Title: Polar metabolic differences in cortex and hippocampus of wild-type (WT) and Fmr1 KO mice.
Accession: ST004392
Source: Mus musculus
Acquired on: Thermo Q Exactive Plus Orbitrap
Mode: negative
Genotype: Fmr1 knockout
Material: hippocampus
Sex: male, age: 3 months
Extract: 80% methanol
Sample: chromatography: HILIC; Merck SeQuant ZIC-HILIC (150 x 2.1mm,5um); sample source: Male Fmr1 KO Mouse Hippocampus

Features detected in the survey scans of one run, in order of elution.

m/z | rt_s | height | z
201.021 | 516 | 2.6e5 | -
124.014 | 516 | 2.1e5 | -
106.040 | 516 | 1.6e5 | -
328.128 | 516 | 8.0e4 | -
365.036 | 516 | 8.0e4 | -
423.030 | 516 | 6.4e4 | -
396.018 | 516 | 4.6e4 | -
389.053 | 516 | 4.3e4 | -
281.045 | 516 | 4.2e4 | -
557.104 | 516 | 3.9e4 | -
116.070 | 518 | 2.6e5 | -
174.114 | 518 | 2.3e5 | -
150.022 | 518 | 1.0e5 | -
483.106 | 518 | 1.0e5 | 1
396.006 | 518 | 8.0e4 | -
220.178 | 518 | 5.3e4 | -
548.045 | 518 | 4.2e4 | -
682.118 | 518 | 7.1e4 | 1
95.979 | 519 | 1.6e5 | -
321.130 | 519 | 5.5e4 | -
250.020 | 519 | 4.3e4 | -
241.181 | 519 | 4.2e4 | -
131.034 | 520 | 2.2e5 | -
132.055 | 520 | 1.9e5 | -
124.051 | 520 | 1.9e5 | -
306.131 | 520 | 6.8e4 | -
372.055 | 520 | 5.1e4 | -
242.220 | 520 | 4.7e4 | -
273.042 | 521 | 1.2e5 | -
434.090 | 521 | 6.6e4 | -
115.039 | 522 | 1.0e5 | -
153.091 | 522 | 7.4e4 | -
91.028 | 522 | 5.9e4 | -
271.228 | 522 | 5.9e4 | -
453.060 | 522 | 4.8e4 | -
589.092 | 522 | 4.8e4 | -
358.058 | 522 | 8.9e4 | -
391.033 | 522 | 8.2e4 | -
341.109 | 522 | 6.8e4 | -
357.062 | 522 | 3.4e4 | -
173.964 | 523 | 3.3e5 | -
309.076 | 523 | 1.8e5 | -
87.044 | 523 | 1.3e5 | -
293.043 | 523 | 1.2e5 | -
143.045 | 523 | 1.1e5 | -
76.519 | 523 | 9.2e4 | -
97.149 | 523 | 9.0e4 | -
96.976 | 523 | 8.3e4 | -
306.043 | 523 | 6.6e4 | -
293.030 | 523 | 6.1e4 | -
306.105 | 523 | 5.9e4 | -
260.089 | 523 | 5.1e4 | -
298.247 | 523 | 4.1e4 | -
305.899 | 523 | 4.8e4 | -
490.095 | 523 | 3.6e4 | -
74.023 | 525 | 2.8e5 | -
299.056 | 525 | 1.5e5 | -
80.964 | 525 | 1.1e5 | -
82.028 | 525 | 7.3e4 | -
262.087 | 525 | 7.3e4 | -
356.976 | 525 | 4.0e4 | -
272.008 | 525 | 3.7e4 | -
288.066 | 526 | 3.1e5 | 1
328.059 | 526 | 2.0e5 | -
226.102 | 526 | 1.3e5 | -
146.026 | 526 | 1.0e5 | -
143.070 | 526 | 9.1e4 | -
216.052 | 526 | 8.7e4 | -
228.099 | 526 | 7.4e4 | -
309.084 | 526 | 7.2e4 | -
339.063 | 526 | 6.7e4 | -
321.026 | 526 | 4.4e4 | -
321.037 | 526 | 1.5e5 | -
254.078 | 527 | 1.8e5 | 1
382.100 | 527 | 1.6e5 | 1
146.102 | 527 | 1.4e5 | -
614.158 | 527 | 1.4e5 | -
557.081 | 527 | 1.1e5 | -
489.143 | 527 | 1.0e5 | -
453.074 | 527 | 8.4e4 | -
264.109 | 527 | 7.3e4 | -
503.108 | 527 | 5.6e4 | -
270.216 | 527 | 5.0e4 | -
362.989 | 527 | 4.5e4 | -
306.053 | 528 | 9.8e4 | -
613.161 | 528 | 8.1e4 | -
481.101 | 528 | 3.5e4 | -
109.039 | 529 | 3.0e5 | -
122.984 | 529 | 1.5e5 | -
157.086 | 529 | 1.2e5 | -
306.042 | 529 | 6.0e4 | -
390.081 | 529 | 6.6e4 | -
615.159 | 529 | 3.9e4 | -
307.114 | 530 | 8.1e4 | -
278.529 | 530 | 6.8e4 | -
482.122 | 530 | 6.7e4 | -
279.233 | 530 | 6.2e4 | -
306.111 | 530 | 5.9e4 | -
328.047 | 530 | 5.2e4 | -
295.003 | 530 | 4.0e4 | -
